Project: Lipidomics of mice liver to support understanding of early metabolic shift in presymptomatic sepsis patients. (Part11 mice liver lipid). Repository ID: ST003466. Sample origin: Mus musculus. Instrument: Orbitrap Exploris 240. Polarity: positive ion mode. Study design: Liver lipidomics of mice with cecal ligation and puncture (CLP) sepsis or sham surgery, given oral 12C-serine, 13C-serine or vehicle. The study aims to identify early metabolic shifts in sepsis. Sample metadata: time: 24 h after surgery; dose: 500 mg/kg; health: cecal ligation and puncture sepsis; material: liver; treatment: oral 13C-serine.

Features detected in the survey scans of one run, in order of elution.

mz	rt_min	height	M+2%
822.596	8.19	6.1e5	-
1454.018	8.19	2.9e5	-
738.505	8.20	3.6e6	-
830.566	8.20	1.9e6	-
822.457	8.20	7.4e5	-
1222.199	8.21	8.9e5	-
1434.045	8.21	7.4e5	-
1193.167	8.21	4.2e5	-
413.801	8.21	3.8e5	-
857.674	8.21	3.8e5	-
730.541	8.22	3.2e6	20
822.540	8.22	2.5e6	18
735.496	8.22	2.3e6	18
1164.138	8.22	1.7e6	94
800.474	8.22	8.6e5	-
868.539	8.22	5.8e5	-
1220.198	8.22	5.6e5	-
987.219	8.22	4.7e5	-
770.031	8.22	3.6e5	-
792.551	8.23	3.2e6	20
1105.170	8.23	9.4e5	-
760.487	8.23	6.3e5	-
791.539	8.23	5.2e5	-
1195.166	8.23	3.1e5	-
1192.165	8.23	2.9e5	-
751.470	8.24	2.1e6	30
874.556	8.24	5.1e5	-
788.557	8.24	4.7e5	-
1223.199	8.24	4.2e5	-
864.526	8.24	3.4e5	-
968.542	8.24	3.2e5	-
986.220	8.25	4.6e5	-
940.546	8.25	3.4e5	-
741.195	8.26	2.5e6	58
797.162	8.26	5.1e5	73
770.570	8.26	4.7e5	-
1106.170	8.27	1.2e6	35
1104.171	8.27	9.9e5	-
818.278	8.28	1.1e6	64
780.228	8.28	9.1e5	-
781.187	8.28	5.3e5	56
832.294	8.28	4.5e5	-
833.294	8.28	4.2e5	-
965.295	8.28	3.7e5	-
770.508	8.28	3.3e5	-
804.264	8.29	3.0e6	58
910.218	8.30	3.2e6	73
546.486	8.30	8.0e5	-
966.284	8.32	4.6e5	-
968.266	8.33	4.1e5	-
506.493	8.34	7.1e5	-
728.267	8.34	4.1e5	53
940.228	8.34	3.7e5	-
524.504	8.35	9.4e5	-
967.284	8.35	4.2e5	-
547.489	8.36	3.9e5	-
918.608	8.36	3.9e5	-
941.228	8.36	3.8e5	50
969.261	8.36	3.7e5	-
793.598	8.37	4.5e5	-
860.616	8.37	4.3e5	-
864.229	8.39	4.2e5	69
970.259	8.39	3.1e5	-
792.591	8.40	9.1e5	-
836.197	8.40	6.4e5	-
661.480	8.41	1.4e6	-
656.525	8.41	1.4e6	-
826.490	8.41	7.7e5	-
800.520	8.41	3.4e5	-
236.168	8.41	3.2e5	-
677.454	8.42	1.3e6	18
648.557	8.42	7.7e5	12
856.583	8.42	3.9e5	-
794.565	8.44	1.6e6	-
1484.070	8.44	9.0e5	64
848.472	8.44	6.6e5	-
684.557	8.44	6.1e5	19
837.199	8.44	6.1e5	42
764.520	8.45	4.0e6	-
638.270	8.45	3.0e6	40
818.566	8.45	2.0e6	17
634.541	8.45	1.8e6	12
780.490	8.45	7.4e5	20
718.575	8.45	6.6e5	-
815.628	8.45	6.2e5	16
848.556	8.45	3.5e5	28
832.583	8.46	1.7e6	-
786.503	8.46	7.7e5	-
371.240	8.46	7.6e5	-
827.493	8.46	4.4e5	-
967.319	8.46	3.5e5	-
774.544	8.49	1.4e6	15
283.206	8.49	1.1e6	-
852.249	8.49	5.3e5	-
1045.205	8.49	3.7e5	52
849.474	8.49	3.2e5	-
1044.205	8.50	3.4e5	-
598.521	8.50	2.9e5	-
822.601	8.51	1.3e6	20
584.504	8.51	8.9e5	10
561.428	8.52	4.0e5	-
577.402	8.52	3.0e5	-
596.169	8.53	1.1e6	36
612.535	8.53	9.5e5	14
804.553	8.55	2.8e5	-
282.905	8.61	3.2e5	-
742.574	8.62	3.4e5	-
996.200	8.65	8.3e5	82
288.922	8.65	3.1e5	-
954.154	8.66	3.7e6	83
982.185	8.66	2.5e6	80
938.248	8.66	4.4e5	-
729.267	8.66	3.7e5	-
1010.216	8.67	1.3e6	84
975.083	8.67	4.4e5	95
788.520	8.67	3.0e5	-
1074.287	8.68	6.8e5	91
834.601	8.69	4.0e6	-
875.182	8.69	6.7e5	74
940.247	8.69	3.1e5	-
700.234	8.70	3.7e6	49
910.218	8.70	1.0e6	70
754.539	8.71	5.0e5	-
854.229	8.72	3.2e5	31
350.892	8.72	2.8e5	-
728.266	8.75	4.9e5	-
880.261	8.75	4.1e5	-
881.262	8.75	3.7e5	40
768.551	8.79	1.5e6	-
794.566	8.80	8.9e5	-
760.200	8.81	3.9e5	-
761.202	8.81	3.1e5	-
1148.305	8.83	3.6e5	88
214.918	8.87	3.0e5	-
706.541	8.88	9.3e5	24
711.496	8.89	8.7e5	15
1161.233	8.90	1.7e6	66
1132.201	8.90	1.3e6	-
1135.199	8.90	8.9e5	-
727.470	8.90	8.3e5	20
581.454	8.90	3.9e5	-
674.572	8.90	3.8e5	-
632.525	8.91	2.0e6	14
637.481	8.91	1.9e6	12
653.454	8.91	1.6e6	17
660.557	8.91	8.2e5	16
1146.216	8.91	5.0e5	-
1160.232	8.93	1.4e6	-
1134.200	8.94	1.3e6	-
1136.198	8.94	5.4e5	-
746.509	8.95	5.6e5	-
820.622	8.96	8.1e5	-
798.601	8.97	3.6e6	17
1048.509	8.97	3.1e5	-
832.582	8.98	1.0e6	-
1110.170	8.98	4.8e5	-
987.543	8.98	3.9e5	-
921.563	8.98	3.7e5	-
916.544	8.99	4.6e5	-
950.568	8.99	2.9e5	-
808.585	9.00	9.1e5	-
984.310	9.00	8.3e5	-
1262.889	9.00	7.2e5	-
208.654	9.00	6.6e5	-
766.573	9.00	3.9e5	-
1077.288	9.00	3.6e5	-
803.161	9.00	3.3e5	-
1006.536	9.00	3.3e5	-
926.576	9.00	3.2e5	-
993.571	9.01	1.1e6	-
801.161	9.01	6.8e5	-
886.341	9.01	6.6e5	-
1312.363	9.01	4.1e5	-
1075.291	9.01	4.0e5	-
904.579	9.01	3.9e5	-
753.586	9.01	2.9e5	-
436.778	9.02	8.9e5	-
914.539	9.02	8.1e5	-
888.071	9.02	7.2e5	-
1273.378	9.02	5.4e5	-
1263.386	9.02	5.3e5	-
903.575	9.02	3.8e5	-
887.569	9.02	3.8e5	-
208.904	9.02	3.5e5	-
933.204	9.02	3.4e5	-
954.155	9.02	3.2e5	-
956.152	9.02	3.1e5	-
894.659	9.02	2.9e5	-
202.078	9.03	4.0e6	-
927.251	9.03	3.6e6	41
891.211	9.03	3.2e6	76
1045.204	9.03	3.0e6	-
918.554	9.03	1.6e6	25
714.250	9.03	1.5e6	61
853.573	9.03	1.3e6	-
990.562	9.03	1.1e6	40
845.590	9.03	1.1e6	-
909.230	9.03	8.0e5	-
968.296	9.03	6.5e5	79
941.559	9.03	6.2e5	-
802.163	9.03	5.9e5	-
1270.873	9.03	5.7e5	-
985.310	9.03	5.1e5	-
954.550	9.03	4.7e5	-
1296.373	9.03	4.7e5	-
501.756	9.03	4.4e5	-
1262.383	9.03	4.0e5	-
922.064	9.03	3.8e5	-
1074.289	9.03	3.5e5	-
208.647	9.03	3.3e5	-
947.181	9.03	3.2e5	66
955.153	9.03	3.1e5	-
954.280	9.04	1.8e6	72
924.571	9.04	1.6e6	-
857.083	9.04	1.3e6	-
910.222	9.04	8.4e5	-
1018.557	9.04	7.2e5	-
986.540	9.04	6.9e5	-
976.527	9.04	5.3e5	-
908.240	9.04	4.7e5	-
730.538	9.04	4.3e5	-
1076.287	9.04	3.8e5	-
1321.371	9.04	3.3e5	-
1068.543	9.04	3.1e5	-
919.056	9.04	3.0e5	-
792.553	9.06	2.0e6	-
1047.202	9.06	1.9e6	29
911.219	9.06	8.5e5	38
203.086	9.06	8.4e5	-
892.653	9.06	5.3e5	-
717.248	9.06	4.0e5	-
1054.527	9.06	3.4e5	-
1044.203	9.07	3.0e6	-
982.310	9.07	1.0e6	-
1072.233	9.07	5.1e5	-
896.208	9.07	3.1e5	-
822.597	9.07	2.9e5	-
776.520	9.08	4.8e5	-
790.536	9.08	4.3e5	-
768.553	9.10	3.2e6	16
750.543	9.10	2.5e6	13
772.525	9.10	9.4e5	18
732.557	9.10	5.9e5	-
753.484	9.10	3.6e5	-
1046.203	9.11	2.8e6	-
371.240	9.11	5.6e5	-
677.455	9.11	5.5e5	16
737.514	9.11	3.9e5	-
684.557	9.11	3.0e5	-
796.577	9.11	2.9e5	-
656.526	9.12	7.6e5	-
1100.268	9.12	5.6e5	95
882.600	9.12	3.1e5	-
661.481	9.14	7.1e5	-
818.523	9.14	3.1e5	-
518.457	9.18	4.1e5	-
490.426	9.19	4.8e5	-
632.525	9.20	2.1e6	11
637.480	9.20	1.9e6	13
653.454	9.20	1.6e6	15
770.605	9.20	1.6e6	-
596.244	9.20	4.8e5	-
922.217	9.21	3.3e5	92
951.249	9.21	2.9e5	47
660.557	9.22	7.8e5	17
674.572	9.22	3.9e5	16
546.488	9.22	3.2e5	-
594.244	9.23	1.3e6	-
950.248	9.24	3.3e5	-
581.455	9.25	4.1e5	-
1194.818	9.28	3.4e5	-
1215.747	9.29	3.2e5	48
952.302	9.32	3.0e5	-
760.238	9.34	9.2e5	70
724.587	9.36	1.1e6	-
868.546	9.36	3.3e5	-
792.554	9.38	1.7e6	21
902.516	9.38	5.0e5	-
832.581	9.38	4.9e5	-
932.518	9.38	3.3e5	-
763.235	9.38	3.2e5	-
726.542	9.38	2.8e5	-
834.219	9.39	1.8e6	-
776.560	9.39	3.3e5	-
710.573	9.40	2.7e6	16
835.222	9.40	1.7e6	40
916.548	9.40	1.2e6	-
848.047	9.40	5.6e5	-
815.561	9.40	5.4e5	-
700.527	9.40	5.3e5	-
1194.844	9.40	5.2e5	-
725.592	9.40	5.0e5	-
1161.235	9.40	4.5e5	-
945.545	9.40	3.8e5	-
1075.289	9.40	3.6e5	-
813.606	9.40	3.6e5	-
817.068	9.40	3.5e5	-
761.470	9.41	9.0e5	-
1187.355	9.41	7.5e5	-
880.534	9.41	7.4e5	-
841.528	9.41	6.0e5	-
866.525	9.41	5.6e5	-
834.511	9.41	5.2e5	-
919.555	9.41	4.7e5	-
783.067	9.42	2.6e6	-
1447.073	9.42	2.1e6	52
813.551	9.42	1.3e6	-
974.499	9.42	4.9e5	-
683.507	9.42	3.3e5	-
779.559	9.43	2.1e6	-
1160.351	9.43	1.0e6	-
917.551	9.43	7.4e5	-
852.565	9.43	4.0e5	-
1200.345	9.43	3.8e5	-
464.749	9.43	3.0e5	-
771.575	9.44	2.8e6	-
844.536	9.44	2.6e6	-
1104.171	9.44	2.2e6	-
761.516	9.44	2.1e6	-
1159.349	9.44	1.0e6	-
847.544	9.44	7.9e5	-
818.639	9.44	7.8e5	-
867.542	9.44	6.9e5	-
1160.854	9.44	6.1e5	-
227.448	9.44	4.3e5	-
994.528	9.44	4.2e5	-
730.539	9.45	2.6e6	21
798.599	9.45	2.4e6	-
203.086	9.45	1.8e6	-
1151.363	9.45	1.6e6	-
1185.351	9.45	1.3e6	-
814.052	9.45	1.3e6	-
742.539	9.45	9.1e5	-
1162.355	9.45	8.3e5	-
773.078	9.45	7.8e5	-
1193.342	9.45	6.2e5	-
1074.284	9.45	5.6e5	-
1224.829	9.45	5.5e5	-
1202.826	9.45	5.4e5	-
757.621	9.45	5.3e5	-
800.606	9.45	3.9e5	-
465.250	9.45	3.6e5	-
1106.171	9.46	2.5e6	41
850.555	9.46	2.1e6	-
891.210	9.46	1.8e6	-
399.770	9.46	1.4e6	-
840.527	9.46	1.2e6	-
833.672	9.46	1.0e6	-
866.267	9.46	1.0e6	-
912.528	9.46	1.0e6	-
842.527	9.46	6.4e5	-
1153.366	9.46	5.7e5	-
828.554	9.46	3.9e5	-
809.543	9.46	3.0e5	-
772.582	9.47	1.9e6	-
845.539	9.47	1.3e6	-
802.162	9.47	1.3e6	-
944.540	9.47	9.8e5	-
1152.868	9.47	8.4e5	-
852.248	9.47	7.9e5	-
918.549	9.47	6.0e5	-
881.539	9.47	5.9e5	-
371.102	9.47	5.4e5	-
783.639	9.47	5.2e5	-
823.603	9.47	3.4e5	-
1077.286	9.47	3.4e5	-
986.233	9.47	3.3e5	-
741.193	9.48	1.3e6	-
799.603	9.48	9.6e5	-
984.241	9.48	5.3e5	-
781.562	9.48	5.0e5	-
982.311	9.49	1.7e6	-
892.214	9.49	1.6e6	-
851.558	9.49	1.3e6	-
820.585	9.49	8.7e5	-
400.271	9.49	6.3e5	-
744.196	9.49	6.1e5	-
783.523	9.49	4.4e5	-
204.572	9.49	3.0e5	-
819.178	9.51	1.2e6	40
864.265	9.51	1.2e6	-
819.198	9.51	7.0e5	-
299.062	9.51	6.7e5	-
947.181	9.51	5.9e5	-
867.265	9.51	5.3e5	-
355.070	9.51	5.1e5	-
910.224	9.51	3.5e5	-
389.397	9.51	3.4e5	-
874.343	9.52	1.8e6	72
985.310	9.52	9.0e5	-
968.294	9.52	7.5e5	-
948.178	9.52	6.1e5	-
359.029	9.52	5.2e5	-
853.253	9.52	4.0e5	-
615.181	9.52	3.9e5	-
896.498	9.52	3.5e5	-
801.160	9.53	1.4e6	-
860.329	9.53	1.3e6	72
803.162	9.53	9.2e5	-
743.195	9.53	7.9e5	-
